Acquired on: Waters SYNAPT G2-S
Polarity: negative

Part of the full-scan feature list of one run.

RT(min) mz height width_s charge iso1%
2.48 501.989 3.1e2 16 - -
2.48 212.358 2.9e2 10 - -
2.50 243.124 4.6e3 4 - -
2.50 217.109 3.8e3 6 - -
2.50 240.125 2.5e3 4 - -
2.50 170.082 2.1e3 12 - -
2.50 157.087 1.2e3 4 - -
2.50 228.125 1.2e3 6 - -
2.50 308.117 9.7e2 8 - -
2.50 137.061 4.3e2 17 - -
2.50 131.035 4.3e2 13 - -
2.50 211.098 4.0e2 10 - -
2.50 133.049 3.9e2 6 - -
2.50 212.426 3.8e2 10 - -
2.52 290.107 3.6e3 4 - -
2.52 222.077 3.5e3 6 - -
2.52 193.035 3.4e3 5 - -
2.52 113.024 3.2e3 5 - -
2.52 529.068 2.4e3 4 - -
2.52 367.014 1.9e3 16 1 19
2.52 699.104 1.7e3 4 - -
2.52 158.082 1.6e3 7 - -
2.52 647.120 7.8e2 4 - -
2.52 551.049 6.6e2 4 - -
2.52 237.080 6.2e2 16 - -
2.52 259.062 5.8e2 9 - -
2.52 499.091 5.2e2 4 - -
2.52 748.121 4.5e2 5 - -
2.52 274.074 3.5e2 11 - -
2.52 212.433 3.3e2 8 - -
2.53 471.164 3.8e3 3 - -
2.53 239.092 3.4e3 4 - -
2.53 666.092 3.4e3 4 - -
2.53 318.103 2.1e3 7 - -
2.53 535.111 2.0e3 4 - -
2.53 260.060 1.4e3 4 - -
2.53 258.135 1.3e3 7 - -
2.53 371.136 1.2e3 7 - -
2.53 149.024 1.0e3 4 - -
2.53 401.148 8.2e2 18 - -
2.53 144.046 5.6e2 11 - -
2.53 445.210 3.6e2 8 - -
2.53 331.104 2.6e2 12 - -
2.55 130.998 4.2e3 5 - -
2.55 201.113 3.5e3 5 - -
2.55 103.003 2.6e3 5 - -
2.55 287.056 1.2e3 15 - -
2.55 124.007 5.7e2 9 - -
2.57 463.090 4.5e3 4 - -
2.57 377.184 1.3e3 5 - -
2.57 334.134 1.2e3 8 - -
2.57 139.040 8.5e2 11 - -
2.57 331.952 6.6e2 12 - -
2.57 433.210 5.2e2 14 - -
2.57 647.201 3.2e2 12 - -
2.60 332.118 3.8e3 5 1 13
2.60 294.099 3.3e3 4 - -
2.60 347.136 2.7e3 6 - -
2.60 292.123 2.3e3 7 - -
2.60 399.132 1.6e3 4 - -
2.60 202.109 1.1e3 6 - -
2.60 669.206 9.8e2 7 - -
2.60 445.174 6.9e2 11 - -
2.60 398.034 4.3e2 5 - -
2.61 335.126 3.9e3 3 - -
2.61 317.125 2.9e3 7 - -
2.61 349.150 2.3e3 15 - -
2.61 415.163 2.1e3 10 - -
2.61 417.177 2.0e3 7 - -
2.61 285.172 1.9e3 3 - -
2.61 419.194 1.3e3 9 - -
2.61 289.083 1.3e3 3 - -
2.61 681.134 1.2e3 6 1 36
2.61 387.131 1.1e3 6 - -
2.61 343.140 8.9e2 6 - -
2.61 271.157 6.9e2 4 - -
2.61 373.114 5.1e2 8 - -
2.61 204.031 4.3e2 13 - -
2.61 230.140 4.1e2 7 - -
2.63 217.108 2.7e3 5 - -
2.63 263.114 2.1e3 4 - -
2.63 337.149 2.0e3 3 - -
2.63 157.087 8.6e2 3 - -
2.63 183.103 8.0e2 6 - -
2.63 331.140 5.3e2 9 - -
2.63 377.148 4.8e2 11 - -
2.63 555.048 3.0e2 5 - -
2.65 201.113 3.2e3 4 - -
2.65 107.050 2.7e3 3 - -
2.65 151.040 2.1e3 4 - -
2.65 264.090 2.0e3 3 - -
2.65 461.110 1.4e3 5 - -
2.65 477.106 8.9e2 3 - -
2.65 116.050 5.5e2 3 - -
2.65 301.087 4.8e2 7 - -
2.65 380.929 3.7e2 7 - -
2.65 395.097 3.5e2 9 - -
2.67 431.193 1.6e3 4 - -
2.67 253.120 1.3e3 5 - -
2.67 447.095 1.2e3 3 - -
2.67 199.098 1.2e3 8 - -
2.67 565.123 1.0e3 6 - -
2.67 383.136 7.4e2 3 - -
2.67 358.199 6.2e2 3 - -
2.67 254.104 6.0e2 12 - -
2.67 461.241 4.9e2 21 - -
2.68 397.152 4.4e3 4 1 19
2.68 204.005 4.0e3 24 - -
2.68 419.136 1.9e3 4 - -
2.68 590.284 1.3e3 17 1 38
2.68 525.162 1.0e3 6 - -
2.68 277.120 9.2e2 5 - -
2.68 290.107 8.1e2 6 - -
2.68 181.087 4.6e2 5 - -
2.68 422.149 2.7e2 5 - -
2.70 405.084 4.1e3 3 1 25
2.70 241.108 3.7e3 4 - -
2.70 215.092 3.7e3 5 - -
2.70 333.156 3.1e3 4 - -
2.70 129.055 3.0e3 5 - -
2.70 665.175 2.7e3 5 1 35
2.70 171.103 2.5e3 4 - -
2.70 319.141 1.6e3 9 - -
2.70 609.186 1.3e3 4 - -
2.70 187.098 1.1e3 8 - -
2.70 262.112 6.0e2 4 - -
2.70 330.102 4.3e2 11 - -
2.70 389.181 3.9e2 12 - -
2.72 379.198 3.6e3 4 - -
2.72 404.194 2.9e3 4 1 9
2.72 365.086 1.6e3 6 - -
2.72 477.179 1.4e3 4 - -
2.72 273.171 1.4e3 6 - -
2.72 127.076 1.2e3 4 - -
2.72 231.124 9.9e2 6 - -
2.72 463.089 7.4e2 7 - -
2.72 358.097 6.3e2 5 - -
2.72 527.044 3.2e2 5 - -
2.72 317.120 3.0e2 9 - -
2.74 306.139 4.7e3 6 - -
2.74 418.209 3.3e3 4 - -
2.74 385.115 2.2e3 5 - -
2.74 103.003 1.0e3 6 - -
2.74 301.125 1.0e3 9 - -
2.74 407.193 5.1e2 17 - -
2.74 284.027 4.4e2 15 - -
2.74 541.089 4.3e2 5 - -
2.74 229.108 4.2e2 25 - -
2.75 549.163 3.6e3 4 - -
2.75 164.072 2.3e3 6 - -
2.75 320.118 2.0e3 5 - -
2.75 162.023 1.9e3 5 - -
2.75 489.164 1.6e3 6 - -
2.75 388.159 1.2e3 5 - -
2.75 130.998 9.1e2 8 - -
2.75 282.134 5.6e2 6 - -
2.75 651.122 4.1e2 27 - -
2.75 129.019 3.9e2 21 - -
2.78 256.119 2.8e3 6 - -
2.78 111.081 1.9e3 4 - -
2.78 341.125 1.8e3 5 - -
2.78 215.129 1.3e3 5 - -
2.78 379.162 1.2e3 6 - -
2.78 429.214 9.9e2 5 - -
2.78 441.177 8.2e2 23 - -
2.78 447.225 7.6e2 9 - -
2.78 135.045 5.8e2 6 - -
2.78 197.082 5.6e2 12 - -
2.78 333.121 3.8e2 10 - -
2.78 655.155 2.8e2 6 - -
2.80 307.140 3.0e3 8 - -
2.80 378.160 2.7e3 5 - -
2.80 192.066 9.4e2 8 - -
2.80 137.024 8.9e2 6 - -
2.80 121.029 6.3e2 9 - -
2.80 241.144 4.1e2 6 - -
2.82 429.177 4.0e3 4 - -
2.82 351.026 2.6e3 4 - -
2.82 405.177 2.4e3 5 - -
2.82 369.118 1.0e3 3 - -
2.82 381.120 9.3e2 5 - -
2.82 225.076 9.1e2 3 - -
2.82 314.114 7.2e2 4 - -
2.82 626.152 4.4e2 10 - -
2.82 274.075 3.5e2 7 - -
2.82 236.057 3.3e2 16 - -
2.83 529.068 2.4e3 4 - -
2.83 551.049 2.1e3 4 - -
2.83 195.065 1.5e3 9 - -
2.83 392.138 1.3e3 7 - -
2.83 261.134 9.6e2 8 - -
2.83 305.123 5.9e2 11 - -
2.83 439.161 5.7e2 4 - -
2.83 258.136 5.4e2 6 - -
2.83 358.133 5.4e2 11 - -
2.83 297.169 5.2e2 4 - -
2.83 283.118 5.2e2 16 - -
2.83 447.024 3.9e2 25 - -
2.83 283.062 3.8e2 6 - -
2.83 252.052 3.3e2 4 - -
